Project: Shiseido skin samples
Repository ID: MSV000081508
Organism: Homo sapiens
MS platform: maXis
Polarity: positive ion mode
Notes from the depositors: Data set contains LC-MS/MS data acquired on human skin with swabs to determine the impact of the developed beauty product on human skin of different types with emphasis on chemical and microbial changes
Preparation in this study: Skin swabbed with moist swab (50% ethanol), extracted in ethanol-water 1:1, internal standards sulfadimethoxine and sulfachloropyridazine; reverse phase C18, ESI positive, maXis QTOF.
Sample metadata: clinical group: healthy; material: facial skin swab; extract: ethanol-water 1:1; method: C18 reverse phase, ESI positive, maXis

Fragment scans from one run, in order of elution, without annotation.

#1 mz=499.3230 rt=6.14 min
mz,intensity
499.3209,100
227.2007,20
496.3916,8
437.1884,8
184.1817,7
350.1726,7
480.4746,6
342.0372,6
434.2835,6
419.1783,5
451.5024,5
174.0702,5
391.1659,5
395.3164,5
497.3434,5
169.1328,5
240.1059,5
89.0588,4
233.0860,4
497.3115,4
496.3127,4
452.7844,4
428.8432,4
273.1225,4
95.0860,4
333.1807,4
360.3648,4
375.2328,4
394.0151,4
224.1131,4
495.7654,4
159.1147,4
196.0785,4
318.2152,4
349.1664,4
457.0367,4

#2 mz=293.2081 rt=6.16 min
mz,intensity
293.2096,100
275.1564,15
212.9746,12
265.1191,11
81.0684,10
110.1147,10
262.9106,10
279.9091,10
229.1887,10
88.9470,9
243.9023,8
235.1974,8
277.2230,8
214.9276,7
291.1538,7
107.0690,6
266.9378,6
273.8823,6
144.9782,5
274.2052,4
177.8545,2

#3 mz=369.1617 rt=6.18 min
mz,intensity
369.1616,100
190.9559,19
296.2906,19
172.9404,18
351.1503,18
208.9554,17
367.2010,12
193.9478,8
350.9039,8
183.9038,8
192.0741,8
256.9373,8
335.1787,8
225.8654,8
266.9494,8
93.0670,7
350.4023,7
110.1060,7
263.8823,7
367.3105,7
240.2186,6
320.3045,6
271.2005,6
351.3051,6
367.2398,6
272.8898,5
297.8937,5
299.1471,5
312.1862,5
322.1422,5
264.0806,5
215.0632,5
292.1562,5
346.1657,5

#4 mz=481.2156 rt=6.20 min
mz,intensity
481.2170,100
419.2683,28
243.1627,17
225.1533,17
401.2510,13
331.2183,13
420.2735,11
238.8795,9
357.2320,8
279.1846,8
261.2001,8
261.1741,8
375.2395,7
393.0008,7
189.0428,6
305.2007,6
313.2141,6
207.0566,6
322.0321,6
277.0916,6
277.1787,6
331.1776,6
251.1254,6
349.2251,6
160.0497,5
458.3315,5
402.2618,5
402.2956,5
416.8069,5
337.1578,5
460.2290,5
117.0935,5
387.8773,5
398.8639,5
251.0788,5
417.2364,5

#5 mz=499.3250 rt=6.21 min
mz,intensity
499.3234,100
497.3009,22
497.8051,6
227.1978,5
228.2260,3
470.8242,3
241.9194,3
102.0683,3
272.9548,3
489.6873,2
496.7979,2
382.3408,2
428.7196,2
496.8521,2
496.4083,2
483.2213,2
490.2842,2
131.0704,2
181.1223,2
89.0582,2
330.8381,2
476.0323,2
237.8788,2
243.1604,2
274.9035,2
342.9233,2
497.2194,2
241.1432,2
419.1692,2
438.4789,2
199.1276,2
251.0168,2
328.8094,2
355.2234,1
417.2372,1

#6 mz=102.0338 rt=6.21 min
mz,intensity
84.9593,100
79.0143,12

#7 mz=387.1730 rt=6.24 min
mz,intensity
369.1613,100
387.1697,92
190.9516,21
321.1945,21
361.2264,21
352.1548,16
370.1707,15
303.1778,14
271.1908,13
350.8704,13
385.2903,12
296.9867,11
121.1004,11
301.1781,11
359.2611,10
205.1089,10
208.9677,10
333.1718,10
172.9405,10
359.2149,9
113.0144,9
240.2395,9
89.0574,9
351.1503,9
333.1315,8
292.0674,8
256.2598,8
215.8835,8
320.8769,8
256.8907,7
323.1992,7
368.0886,7
196.9488,7
307.2147,7
308.8573,7
223.1266,7

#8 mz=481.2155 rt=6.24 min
mz,intensity
481.2094,100
401.2619,32
419.2596,21
279.1956,21
189.0512,18
225.1496,18
251.0831,17
287.1860,16
435.8289,16
331.2112,15
419.2932,15
233.0719,15
375.2411,15
218.7575,15
280.1946,15
277.1483,14
318.8503,14
479.2538,13
389.8415,13
274.9213,13
312.8433,13
243.1710,12
331.6955,12
416.2051,12
266.8503,12
133.0858,12
328.1632,12
362.1835,12
205.1040,11
473.2662,11
477.9451,11
461.2596,10
226.0742,10
314.8446,10
259.0795,10
272.1487,10

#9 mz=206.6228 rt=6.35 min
mz,intensity
186.1074,100
130.9988,53
149.0127,51
204.1246,40
149.1360,37
167.0211,33
119.0069,29
111.0842,21
150.1407,18
95.0905,18
122.1055,18
155.1454,17
100.9384,17
195.1132,16
194.9116,14
156.0516,13
121.1004,13
186.1909,7
195.1966,6

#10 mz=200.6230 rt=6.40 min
mz,intensity
167.0230,100
149.0130,87
131.0027,64
198.1206,60
189.1124,30
95.0862,23
185.0363,19
198.0904,17
167.0540,15
180.1083,11
109.0994,11
159.9678,10
99.1193,10
172.0319,10
182.9754,9
169.0224,9
97.9926,9
148.9888,8
174.0591,8
190.0387,7
181.1855,4
175.0652,3
181.1684,2

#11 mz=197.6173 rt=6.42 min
mz,intensity
167.0254,100
149.0104,49
121.0992,34
195.1124,28
131.0030,28
123.1141,27
177.0951,22
185.0448,21
83.0851,20
186.1082,19
143.9759,19
155.1479,19
180.1089,18
132.0447,17
168.0194,16
191.0719,16
159.0937,15
154.0675,15
173.9660,14
133.0346,14
135.1469,13
111.0768,12
182.9031,5
195.7847,4
163.1361,4
180.8529,4

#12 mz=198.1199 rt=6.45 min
mz,intensity
167.0205,100
189.1140,77
169.1084,35
174.9775,34
131.0043,32
195.1172,31
198.1199,29
107.0828,25
188.1187,23
195.2299,22
85.1115,21
113.1001,20
181.2094,18
111.0778,16
188.1840,16
149.0099,15
192.9764,14
112.9924,11
74.9765,11
149.9387,10

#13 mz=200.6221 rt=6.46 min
mz,intensity
131.0001,100
167.0218,75
149.0114,68
198.1187,64
83.0949,51
97.1005,47
185.0312,43
95.0818,31
123.1139,28
182.1105,21
195.9130,21
132.9393,18
137.1406,18
192.9806,15
167.0709,15
181.9848,10
192.7877,10
182.1699,8
122.0268,7
80.1076,4

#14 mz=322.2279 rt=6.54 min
mz,intensity
283.1581,100
301.1679,84
322.2262,79
299.1295,42
303.1798,38
290.9096,30
305.1720,29
149.0103,27
254.8735,27
223.0486,24
114.9882,23
304.0798,23
221.9209,23
277.9322,22
105.0697,21
311.2141,21
285.1778,19
293.1644,19
307.1795,19
284.1608,18
303.2620,16
129.0876,15
233.9292,13
224.0625,13
304.1805,13
305.2489,13
283.2013,12
131.0008,12
305.0636,12
285.2388,8
266.9919,7
206.1020,5
137.1219,4

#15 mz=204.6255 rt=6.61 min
mz,intensity
167.0208,100
131.0025,49
149.0108,36
193.1192,32
202.1223,31
97.1006,21
121.1004,20
109.1000,19
135.1165,17
137.0093,14
133.0101,12
167.0540,11
150.0212,10
111.0779,10
151.1391,10
168.9301,10
185.0399,10
191.0229,9
125.1305,8
149.1319,8
164.0976,8
95.0856,8
153.1257,5
81.0763,4
140.8791,4

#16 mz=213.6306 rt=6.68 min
mz,intensity
149.0120,100
131.0028,95
167.0218,86
202.1198,80
193.1163,59
135.1172,47
121.1027,35
169.1567,35
211.1271,26
188.0001,21
185.0307,18
95.0891,15
191.9454,14
151.0465,14
163.1529,14
132.0164,12
108.0898,12
109.1448,12
141.0935,11
111.0861,11
152.0483,10
162.9670,10
133.0343,9
184.1127,9
167.1433,9
165.0354,9
137.1317,9
114.9970,8
170.1637,8
141.1267,7
168.0272,7
123.1161,7
160.9791,7
118.9999,5
134.9974,5
168.1448,4

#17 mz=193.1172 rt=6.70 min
mz,intensity
167.0220,100
131.0030,46
97.1065,26
174.9738,25
185.0300,22
149.0205,21
99.0788,15
193.1157,14
169.1563,14
169.0231,13
121.1016,13
112.9910,12
79.0564,12
109.0983,12
111.1143,11
150.1206,11
148.9995,10
135.0459,9
156.9850,4

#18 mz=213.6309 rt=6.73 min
mz,intensity
167.0219,100
202.1230,73
193.1176,48
211.1287,45
131.0029,35
149.0161,27
182.9350,27
184.1775,26
193.9424,23
93.0654,20
119.0002,18
131.0837,17
149.1352,16
169.0233,10
97.1031,8
157.9889,8
121.1045,7

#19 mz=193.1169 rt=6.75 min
mz,intensity
149.0137,100
167.0259,32
176.9863,31
121.1012,28
131.0007,28
168.0399,24
135.1140,23
128.1157,23
107.0909,21
153.0921,21
169.1596,21
95.0830,19
185.0326,18
153.1277,17
98.9858,17
97.0611,16
174.9711,15
123.1149,15
193.1142,13
166.9820,9
159.9563,4

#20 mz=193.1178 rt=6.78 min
mz,intensity
131.0015,100
149.0131,74
167.0247,70
111.0836,47
176.9805,42
174.9733,32
171.0406,27
81.0721,24
185.0272,24
132.0026,23
124.0762,22
112.9932,21
107.0858,21
167.0624,20
134.9944,20
85.0934,19
139.1085,18
170.0260,13
93.0655,5
135.1113,5
161.9112,4

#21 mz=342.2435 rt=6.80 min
mz,intensity
342.2408,100
340.3960,62
315.1913,46
340.2505,45
311.1937,41
224.1392,25
225.0368,25
340.1777,25
100.1188,24
297.1747,22
223.2093,22
249.1213,21
86.0688,19
233.0682,18
200.2436,18
320.6595,17
240.2348,17
314.1544,17
241.0538,17
307.2018,17
315.1578,16
266.9633,16
327.1924,15
98.1025,12
340.3287,11
340.2965,9
279.1365,7
331.1663,6

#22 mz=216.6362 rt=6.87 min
mz,intensity
109.1043,100
167.0214,85
174.1162,84
149.0143,77
196.1248,77
205.1259,67
201.7850,57
199.0634,54
185.0272,51
193.1201,45
206.1268,44
85.1020,43
149.1302,41
195.0726,38
123.1128,38
197.1142,37
166.9952,35
130.9990,33
150.9176,33
175.9085,32
82.9805,32
187.9973,30
175.0271,26
165.0027,22
182.0997,13
204.9407,9
160.9819,8

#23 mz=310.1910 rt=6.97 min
mz,intensity
310.1901,100
303.1859,75
205.0897,34
304.1824,28
161.0625,24
285.1715,18
277.0941,18
207.0564,17
275.2025,16
197.1278,15
229.2200,15
251.0817,15
267.1609,14
255.2284,14
275.7123,13
189.0449,12
307.1340,12
284.2292,11
196.0911,11
174.0675,10
303.2237,10
152.0656,9
286.1717,9
219.0621,9
284.2603,9
259.0824,9
256.2459,8
307.1849,8
308.2180,7
230.8644,7
268.1628,7
99.1114,7
109.1036,7
294.1445,7
231.2249,7
166.0969,6

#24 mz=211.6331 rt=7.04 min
mz,intensity
200.1244,100
167.0242,86
149.0117,70
209.1323,47
95.0860,42
97.1057,38
129.1340,34
209.9468,33
171.0153,25
137.0151,25
149.1929,24
112.9891,23
137.1332,20
150.0110,17
131.0030,11
150.1091,6
170.0547,6

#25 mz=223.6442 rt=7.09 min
mz,intensity
149.0125,100
212.1352,82
167.0194,68
203.1274,67
109.1036,47
98.9751,30
81.0709,23
194.1202,15
163.1331,14
213.1377,13
112.9904,13
110.1031,13
185.0333,12
190.0403,12
192.0344,12
180.1111,11
181.0381,11
100.9897,10
149.0404,8
213.1196,5
164.1485,3
213.2082,3
215.2276,3

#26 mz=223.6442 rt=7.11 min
mz,intensity
212.1343,100
149.0126,59
167.0205,56
83.0998,19
111.1121,16
131.0037,15
137.1328,15
194.1281,15
201.9867,13
99.1209,12
97.1044,12
118.9991,12
131.1557,2

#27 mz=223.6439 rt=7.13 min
mz,intensity
212.1341,100
149.0118,87
167.0199,50
131.0525,45
172.9128,37
98.9730,31
140.0363,28
135.0024,22
187.9416,4

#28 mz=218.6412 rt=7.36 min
mz,intensity
149.0125,100
167.0231,86
217.1021,68
207.1337,49
131.0042,39
153.0423,24
149.1324,22
109.1039,22
198.1244,21
167.0484,20
149.0506,20
97.1018,17
152.1474,15
151.1522,15
137.1219,12
199.0270,12
151.1793,8
208.0911,5
165.1652,3

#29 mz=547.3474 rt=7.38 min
mz,intensity
547.3445,100
283.2649,12
544.3328,7
544.8376,4
545.4082,4
233.0685,3
284.2640,2
196.0883,2
545.3386,2
285.2638,2
339.2207,2
193.0756,1
95.0850,1
167.0854,1
174.0651,1
262.1172,1
348.2209,1
403.8167,1
323.3745,1
306.1471,1
152.0555,1
175.0871,1
189.0164,1
350.1745,1
261.1339,1
297.2740,1
346.7358,1
368.7216,1
207.0561,1
316.3634,1

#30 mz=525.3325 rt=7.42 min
mz,intensity
523.3640,100
525.3344,77
522.8235,29
284.2720,18
210.1161,15
522.3229,15
383.8046,15
331.9084,14
514.3613,14
310.9144,13
322.8797,13
292.9034,12
283.2663,12
255.2326,11
379.2792,11
435.2779,11
309.2783,10
242.9059,10
321.1141,10
520.5124,9
189.0391,9
125.0983,8
375.2510,8
313.2045,8
458.3816,7
484.7965,7
500.4865,6
523.6027,6
499.2365,5
410.2608,5
487.4106,5
303.1099,5
438.2756,4
